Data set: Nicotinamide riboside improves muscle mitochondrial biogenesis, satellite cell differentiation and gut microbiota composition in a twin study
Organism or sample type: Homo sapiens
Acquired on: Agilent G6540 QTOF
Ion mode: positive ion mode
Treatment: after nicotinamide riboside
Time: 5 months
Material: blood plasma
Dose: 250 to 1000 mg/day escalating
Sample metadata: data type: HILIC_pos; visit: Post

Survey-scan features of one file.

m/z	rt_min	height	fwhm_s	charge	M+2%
242.079	3.29	4.4e3	4	1	-
626.691	3.29	3.5e3	7	-	-
542.731	3.30	6.6e3	7	-	-
710.652	3.30	3.3e3	7	-	-
1048.497	3.30	3.0e3	7	1	34
1132.458	3.30	2.7e3	7	-	-
878.576	3.31	3.1e3	7	1	93
962.536	3.31	3.1e3	7	1	81
794.614	3.31	3.0e3	7	1	75
458.769	3.33	5.1e3	7	1	55
81.988	3.33	3.8e3	9	-	-
122.925	3.34	4.9e4	6	1	16
79.990	3.34	4.2e4	9	-	-
290.847	3.34	1.8e4	7	1	33
206.886	3.34	1.8e4	5	1	20
544.728	3.35	3.2e3	7	-	-
196.074	3.38	5.8e3	4	-	-
158.118	3.40	1.0e4	5	1	-
114.893	3.42	9.5e3	5	-	-
118.086	3.42	2.7e3	5	-	-
376.298	3.42	2.5e3	2	-	-
1006.080	3.42	2.4e3	3	-	-
112.896	3.43	2.2e4	4	-	-
262.758	3.43	3.8e3	6	-	-
338.342	3.55	3.8e4	7	1	4
922.010	3.55	6.4e3	13	1	-
173.092	3.55	4.2e3	6	1	-
146.081	3.55	3.1e3	4	-	-
336.691	3.57	2.9e3	15	-	-
158.067	3.57	2.7e3	10	-	-
147.121	3.58	3.7e3	7	-	-
146.118	3.61	3.8e4	7	-	-
382.380	3.62	6.8e3	9	1	6
79.990	3.66	3.0e3	31	-	-
526.431	3.67	3.3e3	47	-	-
131.118	3.70	2.4e3	5	-	-
394.353	3.76	4.0e3	70	-	-
286.129	3.76	3.4e3	6	-	-
164.074	3.78	4.5e3	5	-	-
262.165	3.79	4.0e3	6	1	-
284.295	3.82	2.7e3	32	-	-
144.102	3.86	1.1e5	6	1	-
175.108	3.86	5.7e3	7	1	-
438.379	3.86	4.2e3	70	-	-
130.159	3.87	3.1e3	64	-	-
198.128	3.92	2.7e3	67	-	-
482.405	3.94	4.0e3	70	-	-
570.458	3.96	2.6e3	62	-	-
310.311	3.97	3.0e3	70	-	-
178.087	4.00	4.7e3	5	-	-
58.065	4.05	4.5e3	6	-	-
235.166	4.06	1.3e4	3	1	3
118.086	4.07	1.3e6	6	1	-
59.073	4.07	8.6e3	5	-	-
162.124	4.07	6.6e3	6	1	-
156.042	4.07	6.0e3	5	-	-
176.140	4.07	4.7e3	6	1	-
140.068	4.07	2.7e3	4	-	-
125.107	4.12	2.5e3	51	1	-
338.342	4.15	4.1e3	14	-	-
130.086	4.21	3.2e4	4	1	-
166.087	4.24	3.4e5	4	1	1
120.081	4.24	5.7e4	4	1	-
131.049	4.24	2.6e3	4	-	-
121.051	4.26	8.1e3	68	1	-
132.102	4.32	4.8e5	4	1	1
86.096	4.32	8.1e4	4	1	-
186.113	4.32	4.1e3	4	-	-
202.119	4.33	3.0e3	6	-	-
205.098	4.35	3.5e5	4	1	1
243.053	4.35	1.2e4	3	1	11
146.060	4.35	6.6e3	4	-	-
188.071	4.36	1.0e5	4	1	1
159.092	4.36	9.1e3	4	1	-
192.066	4.36	4.7e3	4	1	-
144.081	4.36	3.4e3	4	-	-
143.073	4.36	3.4e3	5	-	-
132.081	4.36	3.0e3	4	-	-
118.065	4.36	2.9e3	4	-	-
209.093	4.37	2.5e4	4	1	-
72.081	4.40	2.6e3	4	-	-
130.087	4.43	3.5e3	4	-	-
144.102	4.44	6.1e4	4	1	-
229.155	4.45	1.8e4	4	1	-
146.980	4.46	3.0e3	37	-	-
148.097	4.50	9.9e3	3	1	-
195.123	4.53	2.9e3	37	-	-
138.055	4.54	5.1e5	4	1	1
132.102	4.54	2.8e5	4	1	1
86.096	4.54	5.5e4	4	1	-
248.150	4.54	1.3e4	5	1	-
151.096	4.62	2.5e3	65	-	-
144.982	4.63	5.9e3	50	-	-
194.118	4.65	3.2e3	37	-	-
122.081	4.65	2.5e3	8	-	-
838.835	4.71	6.0e3	12	-	-
105.042	4.71	4.6e3	10	1	-
158.964	4.72	3.4e4	6	1	2
430.912	4.72	1.6e4	6	1	4
294.938	4.72	1.3e4	6	1	-
634.873	4.72	7.9e3	8	1	4
702.860	4.72	6.7e3	11	-	-
770.848	4.72	6.1e3	11	1	-
974.809	4.72	4.9e3	11	1	12
132.003	4.72	2.5e3	5	-	-
226.951	4.73	9.1e4	5	1	2
90.976	4.73	7.8e4	6	1	1
362.925	4.73	1.9e4	6	1	-
498.899	4.73	1.1e4	7	1	5
282.119	4.73	3.2e3	4	1	-
566.886	4.74	8.7e3	10	1	5
906.822	4.74	5.0e3	11	1	8
1042.796	4.75	4.7e3	10	-	-
64.016	4.77	2.9e4	10	-	-
1246.757	4.77	3.5e3	11	-	-
1382.732	4.78	2.7e3	10	1	11
1314.744	4.79	3.5e3	10	1	12
1110.783	4.80	4.2e3	11	1	-
1178.770	4.80	3.7e3	10	-	-
1450.719	4.80	2.5e3	10	-	-
161.128	4.85	4.5e3	5	1	-
150.058	4.89	1.3e4	2	1	7
203.140	4.97	5.0e3	4	-	-
144.982	4.98	4.3e3	15	1	49
403.009	5.04	5.9e3	3	-	-
593.020	5.04	2.7e3	3	-	-
783.030	5.04	2.6e3	2	-	-
761.047	5.04	2.5e3	2	-	-
213.000	5.05	6.2e3	3	-	-
178.086	5.05	2.4e3	3	-	-
482.405	5.09	2.5e3	115	-	-
118.086	5.12	1.8e5	3	1	-
72.081	5.12	4.1e4	3	1	-
148.097	5.12	2.5e3	3	-	-
162.113	5.13	3.4e6	3	1	1
184.095	5.13	1.7e4	3	1	-
323.217	5.13	4.7e3	2	-	-
158.964	5.13	3.7e3	4	-	-
116.071	5.14	6.4e5	4	1	-
70.065	5.14	6.2e4	4	1	-
160.035	5.14	2.0e4	3	1	-
138.053	5.14	9.3e3	4	1	-
296.009	5.14	4.8e3	3	-	-
297.080	5.14	4.1e3	2	-	-
228.022	5.14	2.8e3	3	-	-
195.123	5.23	4.1e3	60	-	-
229.155	5.24	1.0e4	7	1	-
182.081	5.33	8.6e4	3	1	1
165.055	5.33	7.9e3	3	1	-
136.076	5.33	6.4e3	3	1	-
226.045	5.33	4.3e3	3	-	-
430.161	5.33	3.4e3	12	1	12
151.096	5.36	2.4e3	74	1	-
385.121	5.40	3.3e3	14	-	-
144.102	5.41	3.9e3	4	-	-
383.117	5.43	8.4e4	12	1	-
360.324	5.44	8.0e3	15	1	-
194.118	5.44	5.4e3	338	-	-
198.097	5.48	6.0e3	14	-	-
173.092	5.49	3.6e3	6	-	-
203.053	5.52	2.6e5	12	1	1
122.081	5.53	7.6e4	22	-	-
219.027	5.53	1.8e4	13	-	-
141.066	5.54	2.8e3	4	-	-
126.022	5.59	8.8e3	3	-	-
523.047	5.59	3.4e3	2	-	-
398.034	5.59	3.1e3	2	-	-
420.015	5.59	2.9e3	2	-	-
104.071	5.60	7.3e3	15	-	-
169.986	5.60	4.5e3	4	-	-
278.125	5.60	2.7e3	3	-	-
123.084	5.61	4.1e3	21	-	-
224.128	5.66	9.7e3	4	1	-
226.952	5.67	3.7e3	3	-	-
217.155	5.68	5.2e3	3	-	-
124.086	5.69	2.5e3	9	-	-
104.071	5.71	9.2e3	5	1	-
122.081	5.72	1.2e5	5	1	-
203.139	5.76	5.4e3	2	-	-
132.077	5.79	7.2e5	3	1	1
263.147	5.79	7.5e4	2	1	-
154.059	5.79	1.1e4	3	-	-
285.129	5.79	7.4e3	2	-	-
136.048	5.79	2.5e3	3	-	-
438.379	5.81	2.4e3	149	1	-
104.071	5.84	5.4e3	4	-	-
122.081	5.85	7.6e4	5	1	-
90.055	5.85	6.2e4	2	1	-
217.130	5.86	1.3e4	2	-	-
189.123	5.86	5.3e3	3	-	-
83.060	5.90	4.4e3	3	-	-
129.066	5.91	1.1e5	3	1	-
118.061	5.91	1.6e4	3	1	-
247.093	5.92	3.3e3	2	-	-
120.065	5.99	8.4e4	2	1	-
74.060	5.99	1.1e4	3	-	-
102.055	5.99	6.8e3	3	1	-
175.108	6.02	6.4e3	3	-	-
244.129	6.05	3.3e3	4	1	-
134.081	6.09	8.6e3	3	1	-
76.039	6.11	1.2e4	3	1	-
269.124	6.16	5.2e3	2	-	-
166.053	6.26	3.4e3	3	-	-
191.040	6.31	3.3e3	4	-	-
365.105	6.31	3.2e3	4	-	-
147.077	6.32	7.4e5	4	1	1
130.050	6.32	1.7e5	4	1	1
169.058	6.32	2.8e4	3	1	-
84.044	6.32	7.7e3	4	-	-
229.119	6.32	6.8e3	5	1	-
185.033	6.32	6.3e3	3	-	-
101.071	6.32	4.7e3	4	1	-
342.063	6.32	2.8e3	3	1	-
315.127	6.32	2.8e3	3	-	-
410.050	6.32	2.6e3	4	1	-
478.037	6.32	2.6e3	4	1	-
106.050	6.36	6.1e3	3	-	-
122.081	6.37	2.2e4	9	-	-
190.119	6.37	2.6e3	2	-	-
188.176	6.38	3.8e3	3	1	-
258.111	6.41	3.9e4	3	1	-
133.061	6.42	3.4e4	3	1	-
368.999	6.42	4.4e3	17	1	-
479.071	6.42	3.7e3	3	-	-
478.063	6.42	2.5e3	3	-	-
315.080	6.43	1.9e4	7	1	-
824.072	6.43	2.5e3	3	1	-
347.017	6.44	3.4e4	8	-	-
345.021	6.44	2.6e3	7	-	-
1060.010	6.44	2.4e3	12	-	-
293.099	6.45	1.6e5	5	1	2
346.010	6.45	1.4e4	9	-	-
693.026	6.45	1.3e4	7	1	9
692.020	6.45	1.1e4	8	-	-
1038.029	6.45	8.0e3	7	1	34
147.113	6.45	5.6e3	4	1	-
160.061	6.45	4.2e3	4	-	-
1384.037	6.45	2.8e3	6	1	33
1037.026	6.46	4.2e3	7	-	-
348.020	6.47	5.4e3	9	1	-
691.020	6.47	2.9e3	8	-	-
170.093	6.49	9.8e4	5	1	1
124.087	6.49	7.8e3	6	1	-
715.008	6.52	3.0e3	15	1	-
714.001	6.52	2.7e3	15	-	-
148.061	6.54	7.8e3	3	1	-
176.103	6.55	1.4e5	3	1	1
159.076	6.55	3.4e4	3	1	-
522.112	6.55	5.6e3	2	1	-
198.085	6.55	3.1e3	3	-	-
867.115	6.55	2.7e3	3	-	-
113.070	6.55	2.6e3	2	-	-
521.105	6.55	2.6e3	2	-	-
868.121	6.55	2.4e3	3	1	-
219.098	6.56	5.6e3	5	1	-
264.120	6.56	2.9e3	3	-	-
203.151	6.58	2.4e4	4	1	-
164.092	6.58	2.7e3	2	-	-
196.061	6.59	4.9e3	2	-	-
365.105	6.67	2.0e4	4	1	-
707.221	6.67	2.5e3	2	-	-
217.082	6.73	2.5e4	3	1	-
175.144	6.87	6.6e3	3	1	-
189.160	6.96	7.0e3	4	-	-
110.071	6.98	1.2e4	5	1	-
156.077	6.99	2.4e5	5	1	1
178.059	6.99	4.4e3	5	-	-
161.129	7.00	3.3e4	3	1	-
189.135	7.02	3.7e3	3	-	-
170.093	7.06	4.0e4	3	1	-
175.119	7.14	1.8e5	3	1	1
197.101	7.14	3.2e3	3	-	-
147.113	7.29	1.2e5	2	1	-
130.086	7.29	1.5e4	3	1	-
133.097	7.35	3.9e4	3	1	-
116.070	7.35	1.3e4	3	1	-
115.087	7.35	5.0e3	3	-	-
151.035	7.60	5.9e3	5	1	16
349.018	7.68	7.7e3	3	1	42
228.196	7.69	2.5e3	32	1	-
241.031	7.91	3.1e3	4	-	-
293.098	7.94	2.2e4	3	1	-
214.918	8.14	5.2e3	7	-	-
167.013	8.15	9.3e3	11	1	-
125.986	8.15	7.6e3	9	-	-
255.944	8.15	7.3e3	6	-	-
318.877	8.15	2.6e3	6	-	-
344.875	8.15	2.5e3	4	-	-
420.007	8.40	3.2e3	4	-	-
436.342	10.52	2.6e3	109	-	-
192.139	10.61	3.4e3	158	-	-
391.284	10.62	6.8e3	147	-	-
195.123	10.63	6.0e3	41	1	-
537.534	10.69	2.6e3	6	1	-
663.454	10.71	7.2e3	5	1	11
565.567	10.72	2.4e3	6	1	11
604.384	11.06	4.1e3	23	-	-
604.385	12.44	5.5e3	2	1	-
